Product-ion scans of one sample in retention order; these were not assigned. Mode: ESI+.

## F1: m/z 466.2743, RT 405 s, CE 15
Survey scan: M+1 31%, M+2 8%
129.072/7
134.061/11
147.014/7
156.810/52
168.089/10
169.103/8
171.118/11
183.118/8
219.038/7
219.100/11
225.138/7
227.015/7
238.120/7
247.218/7
251.120/10
270.104/7
289.137/8
289.178/12
291.126/16
292.074/7
294.212/9
304.119/12
317.125/8
332.142/13
345.005/7
355.264/16
356.268/15
373.134/7
377.283/8
378.146/7
388.180/8
406.178/20
407.139/11
434.214/7
451.166/8
466.273/100

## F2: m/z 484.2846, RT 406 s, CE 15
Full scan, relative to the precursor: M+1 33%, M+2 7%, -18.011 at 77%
139.070/9
140.072/14
143.088/16
151.008/20
154.981/18
169.986/11
172.126/11
173.137/10
177.052/35
177.059/27
195.072/11
200.110/19
219.100/62
243.144/12
251.180/12
252.283/12
264.160/10
281.104/12
291.106/12
291.198/16
292.193/14
307.187/20
309.145/12
309.203/100
311.195/23
364.093/9
417.063/10
417.090/10
442.200/11
446.222/10
448.349/12
466.269/37
468.268/19
469.257/14
469.279/16
484.281/52

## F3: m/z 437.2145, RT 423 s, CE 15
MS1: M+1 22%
105.073/7
145.101/15
147.986/7
151.032/9
153.056/16
173.082/8
176.987/6
180.140/8
181.009/8
182.075/9
187.148/6
189.092/6
193.055/9
199.021/10
209.122/21
218.027/6
219.031/7
223.136/12
240.073/6
247.168/16
252.166/6
260.172/9
261.181/100
262.186/18
265.176/8
289.226/8
294.099/6
295.157/6
321.981/8
340.136/8
341.169/6
359.142/6
367.142/6
398.170/6
420.211/8
437.210/43

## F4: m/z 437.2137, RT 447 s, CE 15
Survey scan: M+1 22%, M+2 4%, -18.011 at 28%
147.079/31
164.921/28
165.072/59
168.141/48
202.161/45
222.073/50
239.142/34
240.049/29
244.950/26
253.110/34
254.202/48
282.175/36
291.175/100
294.974/41
295.084/55
301.171/26
302.002/36
305.848/43
333.162/34
355.232/45
397.180/29
420.209/50
423.259/33

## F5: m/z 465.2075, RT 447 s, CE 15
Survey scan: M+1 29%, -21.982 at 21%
130.087/100
133.101/35
134.105/41
135.119/76
164.071/39
167.002/37
173.063/78
203.180/57
214.136/61
216.782/46
216.922/63
217.063/33
225.046/52
240.125/41
244.946/35
247.245/33
248.127/52
276.858/74
289.171/50
291.235/78
298.260/43
299.119/70
315.947/37
337.252/59
345.974/41
362.885/78
365.138/41
385.295/33
421.273/41
426.908/52
447.179/37

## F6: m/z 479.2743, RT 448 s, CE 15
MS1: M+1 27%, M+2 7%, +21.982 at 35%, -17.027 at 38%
109.011/71
123.142/71
153.053/49
157.099/56
195.105/63
212.986/63
221.072/71
239.143/37
251.128/56
260.027/41
291.806/39
307.229/41
336.099/54
347.153/46
348.091/46
350.161/61
360.792/34
380.234/68
382.090/100
435.241/41
440.176/37
441.184/100
441.288/41
472.009/37
479.267/68

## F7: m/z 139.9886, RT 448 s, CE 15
100.957/50
102.955/100
109.076/90

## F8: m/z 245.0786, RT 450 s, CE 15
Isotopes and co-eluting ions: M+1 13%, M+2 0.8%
111.045/28
118.956/49
118.976/28
124.089/100
131.090/35
133.103/73
145.065/26
148.092/45
153.026/32
156.902/36
161.084/23
173.059/30
173.089/39
178.005/22
180.074/20
185.092/26
192.046/32
204.899/20
208.795/30
213.127/28
219.831/31
227.128/23
245.080/49

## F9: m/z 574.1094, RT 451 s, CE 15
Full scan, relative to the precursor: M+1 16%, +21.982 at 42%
133.103/20
149.977/19
165.019/27
175.114/19
206.832/20
215.027/20
245.193/23
267.052/23
289.219/56
302.101/23
315.100/27
322.106/33
339.153/29
339.887/32
383.065/29
397.232/25
397.271/37
399.070/24
399.208/59
399.771/100
400.222/37
425.715/32
427.152/32
431.207/20
451.007/75
454.007/25
460.748/21
472.244/20
478.036/36
493.159/25
504.367/28
505.337/25
510.474/49
538.267/25
560.302/43

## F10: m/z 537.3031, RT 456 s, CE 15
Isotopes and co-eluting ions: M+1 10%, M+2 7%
152.145/5
172.993/4
176.080/5
183.100/3
206.967/3
230.073/3
239.011/4
265.098/4
273.097/5
301.065/3
301.251/3
343.219/4
345.734/4
352.906/3
360.224/4
361.177/3
361.239/4
361.265/4
361.275/5
362.237/4
363.280/5
365.163/5
365.264/3
415.215/6
415.979/3
430.912/8
435.208/5
435.349/4
461.289/4
468.303/3
479.293/7
480.308/3
493.990/4
502.202/5
519.102/3
537.304/100

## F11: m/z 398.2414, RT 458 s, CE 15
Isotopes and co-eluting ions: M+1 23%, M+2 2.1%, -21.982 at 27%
398.242/100

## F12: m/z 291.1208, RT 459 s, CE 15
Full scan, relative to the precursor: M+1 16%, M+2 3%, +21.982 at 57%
105.069/11
108.046/26
123.077/33
124.091/35
125.072/100
126.056/35
127.038/15
127.056/11
135.059/27
153.099/13
162.131/14
174.945/16
175.086/18
176.095/39
191.121/48
193.099/17
197.079/16
199.034/11
209.123/22
209.130/41
209.147/35
210.113/15
210.135/34
218.130/99
219.107/11
219.129/27
240.126/11
249.204/25
256.011/76
271.221/21
274.194/22
279.305/29

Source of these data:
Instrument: Waters SYNAPT G2-S
